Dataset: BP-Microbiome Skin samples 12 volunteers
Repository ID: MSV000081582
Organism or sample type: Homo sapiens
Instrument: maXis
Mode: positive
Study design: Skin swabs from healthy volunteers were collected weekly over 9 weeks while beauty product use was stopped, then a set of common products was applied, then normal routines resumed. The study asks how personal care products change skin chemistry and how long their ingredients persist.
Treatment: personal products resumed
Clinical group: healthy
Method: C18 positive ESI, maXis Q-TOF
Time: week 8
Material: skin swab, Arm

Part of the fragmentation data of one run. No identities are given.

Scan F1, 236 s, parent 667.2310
667.229 (100), 226.059 (52), 351.078 (48), 90.056 (47), 271.161 (47), 477.161 (47), 299.091 (46), 328.937 (45), 339.139 (45), 280.864 (43), 636.520 (42), 665.224 (42), 233.083 (41), 579.092 (41), 357.123 (40), 570.936 (40), 359.076 (39), 435.956 (39), 135.077 (38), 359.140 (38), 256.064 (37), 543.676 (37)

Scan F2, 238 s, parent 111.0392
96.011 (100), 87.000 (88), 88.023 (80), 79.018 (76), 90.011 (66), 93.044 (65), 99.013 (55), 90.109 (53), 111.040 (49)

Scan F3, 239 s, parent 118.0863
118.086 (100), 117.965 (11), 118.214 (4), 118.117 (3), 117.829 (1)

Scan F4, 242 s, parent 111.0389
88.019 (100), 97.031 (90), 100.029 (88), 91.025 (86), 96.013 (83), 91.964 (70), 87.000 (67)

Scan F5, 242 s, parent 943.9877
943.995 (100), 728.667 (40), 247.103 (39), 618.133 (32), 197.088 (31), 478.099 (31), 529.324 (31), 831.272 (31), 283.214 (29), 419.007 (28), 774.291 (28), 899.349 (28), 722.990 (27), 332.110 (27), 453.255 (27), 878.310 (27), 885.495 (27), 303.193 (26), 328.116 (26), 597.199 (26), 163.076 (25), 131.046 (25)

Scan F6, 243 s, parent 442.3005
442.301 (100), 147.108 (77), 208.074 (70), 392.120 (70), 131.071 (65), 103.081 (63), 264.143 (63), 285.061 (60), 276.160 (58), 367.224 (56), 408.281 (53), 409.290 (50), 405.258 (44), 345.118 (43), 373.191 (43), 190.115 (42), 409.209 (42), 440.209 (42), 312.182 (41), 381.261 (40), 391.243 (40), 333.274 (39)

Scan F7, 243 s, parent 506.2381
309.151 (100), 310.152 (51), 407.245 (32), 137.060 (32), 289.146 (31), 473.248 (31), 159.099 (29), 182.967 (28), 303.075 (28), 243.023 (28), 272.170 (28), 89.057 (27), 448.291 (26), 169.101 (25), 221.142 (25), 147.040 (25), 299.032 (25), 330.074 (25), 472.211 (25), 193.106 (23), 485.237 (23), 325.102 (23)

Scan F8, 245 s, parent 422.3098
229.141 (100), 125.058 (86), 420.249 (85), 351.255 (84), 269.177 (82), 151.115 (71), 369.265 (70), 387.181 (66), 91.053 (61), 309.200 (61), 376.123 (59), 180.146 (57), 149.126 (55), 277.219 (55), 370.266 (54), 140.121 (53), 99.078 (52), 161.137 (52), 192.042 (51), 231.126 (50), 325.216 (50), 385.187 (49)

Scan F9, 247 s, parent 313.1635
313.165 (100), 212.201 (39), 95.088 (15), 297.255 (14), 299.187 (12), 135.117 (12), 173.095 (11), 161.092 (11), 168.138 (11), 311.185 (11), 177.091 (11), 178.886 (11), 279.204 (10), 190.892 (10), 294.178 (10), 219.202 (10), 255.101 (9), 105.034 (9), 202.132 (9), 212.070 (9), 212.241 (9), 178.193 (8)

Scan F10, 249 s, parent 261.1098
261.112 (100), 243.172 (10), 207.144 (9), 225.142 (7), 221.107 (4), 247.247 (1)

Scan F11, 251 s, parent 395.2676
118.086 (100), 110.872 (23), 378.340 (21), 109.065 (19), 195.128 (19), 129.069 (17), 183.139 (15), 145.986 (15), 253.104 (15), 359.984 (14), 119.089 (13), 352.917 (13), 373.994 (13), 159.119 (13), 278.190 (13), 120.091 (12), 279.184 (12), 146.010 (11), 180.090 (11), 337.034 (11), 379.183 (11), 362.206 (11)

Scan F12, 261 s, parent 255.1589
239.148 (100), 226.056 (65), 105.030 (52), 228.956 (50), 191.103 (46), 221.114 (43), 227.130 (42), 163.076 (40), 193.082 (40), 238.139 (40), 215.054 (38), 237.128 (36), 193.118 (34), 219.172 (31), 133.102 (26), 241.822 (15), 171.798 (5)

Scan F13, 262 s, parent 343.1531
163.072 (100), 241.176 (65), 121.097 (62), 325.094 (54), 341.237 (49), 268.161 (48), 325.188 (47), 153.092 (46), 309.196 (46), 181.095 (45), 132.987 (42), 310.201 (42), 114.090 (38), 337.132 (38), 267.101 (34), 260.174 (33), 305.127 (33), 259.091 (32), 267.156 (31), 285.904 (31), 119.082 (30), 327.213 (30)

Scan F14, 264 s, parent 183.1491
156.138 (100), 159.968 (96), 183.147 (96), 111.120 (55), 148.978 (51), 160.965 (37), 150.937 (35), 142.959 (31), 125.978 (19), 92.033 (18), 165.136 (18), 147.091 (12)

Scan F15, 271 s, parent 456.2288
338.773 (100), 151.081 (84), 153.092 (81), 352.148 (75), 258.139 (74), 151.113 (73), 147.002 (71), 155.063 (67), 161.127 (67), 367.171 (67), 343.149 (64), 128.954 (62), 125.098 (59), 183.098 (59), 191.147 (56), 266.153 (56), 323.194 (56), 391.140 (55), 441.156 (55), 217.152 (54), 311.262 (54), 250.090 (52)

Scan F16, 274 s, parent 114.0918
114.092 (100), 101.079 (20)

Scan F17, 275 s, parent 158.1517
158.154 (100), 95.970 (35), 97.991 (27), 97.099 (23)

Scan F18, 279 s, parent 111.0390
99.015 (100), 88.025 (96), 97.033 (84)

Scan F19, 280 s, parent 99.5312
99.528 (100), 90.530 (43), 97.007 (31)

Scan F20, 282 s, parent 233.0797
173.077 (100), 95.086 (58), 202.110 (53), 171.142 (48), 227.035 (43), 133.104 (37), 155.073 (35), 157.187 (29), 190.996 (13)

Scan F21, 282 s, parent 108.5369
98.511 (100), 89.504 (48), 99.530 (45), 96.007 (10), 98.544 (9)

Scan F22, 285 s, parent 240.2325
240.231 (100), 187.063 (33), 153.087 (28), 224.037 (27), 127.074 (26), 224.094 (25), 170.113 (18), 205.122 (16), 105.075 (4), 124.954 (4)

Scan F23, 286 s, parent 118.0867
118.087 (100), 99.952 (9)

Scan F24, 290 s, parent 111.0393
88.025 (100), 99.007 (92), 101.135 (15)

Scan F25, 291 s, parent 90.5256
88.021 (100), 79.013 (18)

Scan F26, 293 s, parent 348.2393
313.204 (100), 189.114 (80), 314.201 (67), 125.097 (62), 295.229 (54), 333.267 (48), 146.104 (40), 151.098 (40), 222.943 (36), 171.099 (34), 171.017 (34), 287.199 (34), 305.986 (33), 107.083 (32), 308.900 (32), 236.207 (31), 326.063 (28), 153.087 (27), 109.098 (26), 300.926 (26), 98.119 (26), 175.115 (25)

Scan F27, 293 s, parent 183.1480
159.970 (100), 165.090 (43), 124.082 (34), 95.086 (34), 183.147 (34), 156.138 (33), 161.086 (32), 141.960 (30), 161.971 (29), 123.078 (28), 160.963 (27), 162.011 (25)

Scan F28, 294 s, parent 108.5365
98.512 (100), 78.006 (36), 99.532 (36), 102.615 (34)

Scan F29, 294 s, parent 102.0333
88.024 (100), 97.028 (82), 75.013 (41)

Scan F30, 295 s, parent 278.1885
233.142 (100), 231.027 (97), 220.933 (88), 192.086 (76), 80.947 (73), 203.080 (73), 167.081 (67), 233.119 (67), 217.088 (60), 173.111 (59), 243.132 (59), 274.886 (56), 121.099 (55), 219.066 (53), 209.128 (47), 205.102 (44), 179.081 (42), 196.149 (22), 88.950 (8)

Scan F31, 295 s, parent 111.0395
99.532 (100), 92.949 (52), 98.514 (49), 108.017 (42), 90.527 (34), 98.659 (22), 88.522 (12)

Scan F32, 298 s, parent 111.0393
111.038 (100), 88.021 (97), 93.044 (93), 87.004 (83)

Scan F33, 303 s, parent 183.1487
156.136 (100), 119.047 (71), 155.073 (44), 141.958 (29)

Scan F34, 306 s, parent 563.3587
561.336 (100), 563.360 (66), 123.050 (59), 300.268 (58), 527.283 (51), 457.055 (50), 464.227 (50), 413.193 (48), 270.089 (47), 109.063 (46), 390.245 (46), 320.886 (44), 277.152 (43), 517.161 (43), 170.129 (41), 337.871 (41), 547.369 (41), 111.076 (41), 337.104 (41), 375.291 (41), 486.837 (41), 227.128 (40)

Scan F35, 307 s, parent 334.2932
334.291 (100), 298.277 (77), 299.225 (48), 324.382 (43), 163.150 (38), 150.059 (36), 317.300 (35), 181.904 (34), 190.107 (34), 317.679 (34), 279.234 (34), 280.192 (34), 173.124 (31), 189.111 (31), 161.130 (30), 262.257 (30), 275.978 (30), 277.145 (30), 308.921 (30), 274.923 (29), 255.066 (23), 155.103 (23)

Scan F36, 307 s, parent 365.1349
365.133 (100), 348.254 (53), 80.951 (46), 280.858 (46), 105.069 (44), 327.163 (40), 321.674 (37), 303.966 (34), 267.062 (33), 93.071 (31), 110.070 (30), 345.019 (29), 113.075 (27), 353.142 (24), 192.938 (23), 225.086 (11)

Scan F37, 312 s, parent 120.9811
84.959 (100), 102.034 (52), 88.025 (18)

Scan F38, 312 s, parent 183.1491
105.032 (100), 90.009 (54), 84.958 (50), 181.065 (46), 141.958 (42), 82.943 (24)

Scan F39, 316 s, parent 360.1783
163.075 (100), 164.080 (64), 283.027 (49), 342.236 (44), 96.103 (42), 181.060 (40), 225.116 (40), 123.074 (38), 227.124 (38), 291.002 (36), 297.111 (35), 321.221 (35), 322.273 (35), 109.065 (34), 123.045 (34), 210.011 (34), 341.263 (30), 163.116 (29), 342.148 (28), 105.032 (27), 259.197 (27), 211.203 (25)

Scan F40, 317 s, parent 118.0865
118.088 (100), 102.056 (36), 102.078 (21), 92.111 (15)

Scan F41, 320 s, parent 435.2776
417.271 (100), 435.280 (91), 159.112 (52), 119.082 (50), 163.111 (48), 199.069 (48), 299.184 (48), 343.245 (47), 223.092 (43), 375.299 (43), 417.320 (43), 189.048 (38), 209.116 (38), 315.139 (36), 120.091 (35), 258.056 (35), 258.222 (33), 399.246 (33), 121.038 (32), 309.204 (32), 255.187 (32), 297.248 (32)

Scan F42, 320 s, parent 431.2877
119.085 (100), 415.212 (52), 135.082 (38), 107.088 (38), 133.065 (29), 397.310 (29), 116.921 (25), 181.124 (23), 99.040 (22), 111.046 (21), 429.190 (21), 81.970 (21), 291.219 (20), 425.158 (19), 397.270 (19), 275.160 (18), 415.260 (18), 416.211 (18), 207.109 (18), 247.137 (18), 108.091 (17), 417.213 (17)

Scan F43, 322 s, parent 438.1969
438.197 (100), 303.123 (35), 436.036 (16), 321.827 (15), 309.949 (14), 211.130 (14), 319.890 (13), 405.082 (13), 331.086 (13), 422.114 (13), 436.289 (12), 176.106 (12), 342.269 (11), 179.147 (11), 405.258 (10), 418.275 (10), 191.180 (9), 361.238 (7), 392.274 (7), 262.894 (5), 383.722 (5), 418.975 (5)

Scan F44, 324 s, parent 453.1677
397.274 (100), 335.296 (84), 183.115 (83), 286.055 (81), 179.190 (80), 447.148 (78), 121.100 (70), 213.750 (70), 335.212 (70), 451.116 (70), 275.081 (69), 279.231 (69), 409.982 (67), 151.111 (66), 433.218 (64), 357.860 (61), 392.238 (59), 321.078 (55), 320.940 (53), 279.154 (52), 336.965 (52), 451.302 (50)

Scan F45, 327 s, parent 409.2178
409.223 (100), 83.088 (42), 299.260 (41), 163.114 (39), 121.027 (37), 151.111 (36), 326.171 (34), 351.053 (33), 352.880 (30), 116.041 (29), 226.954 (28), 235.075 (28), 407.245 (27), 341.276 (26), 407.198 (26), 151.042 (25), 388.891 (25), 342.914 (24), 101.061 (23), 341.244 (21), 215.127 (20), 339.110 (19)

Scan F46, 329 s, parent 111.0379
100.034 (100), 108.015 (86), 88.019 (85), 87.004 (83), 111.040 (83), 96.003 (73), 98.125 (42), 99.015 (22)

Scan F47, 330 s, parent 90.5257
88.023 (100), 79.017 (49)

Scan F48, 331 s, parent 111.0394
109.042 (100), 97.029 (86), 106.033 (86), 93.044 (67), 96.009 (59), 88.023 (33), 100.030 (27)

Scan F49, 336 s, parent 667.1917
353.078 (100), 354.086 (71), 337.106 (65), 95.088 (32), 182.110 (31), 379.040 (30), 119.087 (29), 107.083 (27), 294.898 (26), 158.108 (25), 350.133 (25), 492.839 (25), 123.940 (24), 507.322 (24), 291.189 (22), 228.168 (21), 567.906 (21), 293.207 (20), 310.909 (20), 559.622 (20), 341.237 (20), 645.900 (19)

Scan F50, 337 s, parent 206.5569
195.051 (100), 105.031 (81), 160.996 (53), 170.116 (48), 203.007 (46), 189.127 (45), 202.020 (43), 197.038 (42), 194.083 (42), 106.037 (40)

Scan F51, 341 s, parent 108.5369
98.512 (100), 98.550 (15)

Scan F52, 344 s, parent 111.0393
88.025 (100), 99.010 (100), 96.009 (97), 79.017 (71), 90.940 (26)

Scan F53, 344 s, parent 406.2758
227.128 (100), 201.156 (34), 125.034 (31), 341.208 (29), 245.134 (27), 347.145 (26), 363.149 (26), 371.238 (25), 153.089 (23), 331.134 (23), 324.185 (22), 220.948 (22), 160.918 (21), 349.193 (21), 278.909 (17), 374.241 (16), 391.153 (15), 353.276 (14), 389.280 (11), 402.773 (10), 228.000 (9), 255.136 (6)

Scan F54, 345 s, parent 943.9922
943.999 (100), 370.845 (21), 731.935 (19), 367.244 (18), 875.548 (18), 769.052 (18), 837.630 (18), 177.128 (18), 271.050 (17), 288.961 (17), 210.158 (17), 648.266 (17), 941.573 (17), 450.015 (16), 787.971 (16), 609.294 (16), 702.411 (16), 372.221 (15), 343.135 (15), 349.189 (15), 140.069 (14), 660.220 (14)

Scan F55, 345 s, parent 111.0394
88.021 (100), 87.006 (58), 99.017 (49), 87.989 (48), 79.013 (48), 96.011 (43), 83.059 (38), 100.046 (10)

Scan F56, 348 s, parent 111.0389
98.511 (100), 99.531 (67), 108.535 (62), 109.514 (59), 107.514 (48), 81.519 (46), 88.024 (42), 97.027 (39), 107.499 (38), 90.531 (35), 100.263 (31), 100.227 (17), 98.671 (16), 98.647 (13), 92.128 (4)

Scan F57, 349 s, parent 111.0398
91.023 (100), 88.024 (97), 96.009 (92), 100.031 (88), 111.039 (81), 97.017 (74), 104.955 (32)

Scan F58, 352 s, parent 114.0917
114.094 (100)

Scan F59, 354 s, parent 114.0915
114.093 (100), 103.505 (16), 111.015 (16)

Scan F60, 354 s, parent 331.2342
149.059 (100), 271.206 (28), 150.061 (22), 121.097 (20), 295.229 (20), 173.132 (19), 267.189 (19), 133.086 (19), 83.023 (18), 83.088 (18), 153.092 (17), 249.148 (16), 272.203 (16), 105.028 (14), 331.231 (14), 194.940 (13), 315.126 (13), 219.219 (12), 288.934 (12), 151.089 (9), 272.289 (6)

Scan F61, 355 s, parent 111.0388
100.034 (100), 79.019 (97), 96.013 (91), 100.090 (64)

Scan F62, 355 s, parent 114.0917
114.091 (100), 113.062 (21), 114.066 (20), 114.037 (17)

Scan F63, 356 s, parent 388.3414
269.246 (100), 388.346 (55), 270.248 (36), 386.734 (29), 344.306 (27), 277.172 (26), 231.090 (24), 207.080 (23), 357.695 (23), 319.012 (19), 210.856 (19), 191.106 (18), 241.844 (18), 343.912 (17), 371.132 (15), 373.310 (15), 281.244 (14), 386.339 (13), 95.090 (12), 368.177 (12), 195.212 (10), 370.768 (7)
